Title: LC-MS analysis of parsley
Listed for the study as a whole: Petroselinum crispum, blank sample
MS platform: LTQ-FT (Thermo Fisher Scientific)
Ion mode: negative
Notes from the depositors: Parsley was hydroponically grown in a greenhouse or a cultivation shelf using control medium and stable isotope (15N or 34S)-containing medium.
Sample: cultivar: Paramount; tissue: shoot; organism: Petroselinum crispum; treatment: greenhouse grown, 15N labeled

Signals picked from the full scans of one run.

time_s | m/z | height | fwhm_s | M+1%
4326 | 711.335 | 3.2e4 | 26 | 37
4326 | 1397.727 | 2.0e4 | 15 | -
4326 | 738.356 | 1.6e4 | 20 | -
4326 | 789.350 | 1.5e4 | 21 | 36
4326 | 739.354 | 1.5e4 | 26 | 33
4326 | 415.146 | 1.4e4 | 21 | -
4326 | 805.324 | 1.4e4 | 21 | 38
4326 | 277.218 | 1.2e4 | 21 | -
4326 | 775.282 | 1.1e4 | 21 | 33
4343 | 580.964 | 1.3e4 | 163 | -
4352 | 1045.506 | 1.1e4 | 42 | 60
4358 | 843.435 | 1.1e4 | 19 | 37
4362 | 957.491 | 1.8e4 | 20 | 48
4362 | 799.485 | 1.6e4 | 19 | 43
4399 | 249.186 | 5.3e4 | 22 | 16
4399 | 507.296 | 5.1e4 | 25 | 31
4399 | 1017.565 | 4.4e4 | 11 | 57
4399 | 521.252 | 2.6e4 | 25 | 30
4399 | 253.093 | 1.4e4 | 17 | -
4399 | 548.272 | 1.1e4 | 22 | -
4406 | 727.240 | 1.1e4 | 13 | -
4409 | 721.363 | 1.4e5 | 22 | 39
4409 | 675.359 | 4.6e4 | 17 | 34
4412 | 854.142 | 1.7e4 | 28 | 57
4412 | 755.225 | 1.4e4 | 16 | -
4416 | 297.077 | 3.3e4 | 27 | 30
4416 | 287.048 | 1.1e4 | 31 | -
4421 | 1060.215 | 3.6e4 | 23 | 66
4425 | 475.259 | 5.3e4 | 21 | 26
4439 | 953.321 | 1.3e4 | 20 | -
4449 | 625.314 | 1.3e4 | 22 | 36
4453 | 221.155 | 1.4e5 | 27 | 16
4453 | 220.147 | 8.9e4 | 27 | -
4453 | 609.340 | 2.2e4 | 22 | -
4461 | 779.457 | 1.7e4 | 24 | -
4466 | 531.281 | 5.5e4 | 24 | 29
4466 | 485.275 | 1.5e4 | 20 | -
4498 | 475.260 | 1.5e5 | 25 | 24
4498 | 697.229 | 2.8e4 | 20 | 41
4503 | 757.250 | 1.7e4 | 25 | 50
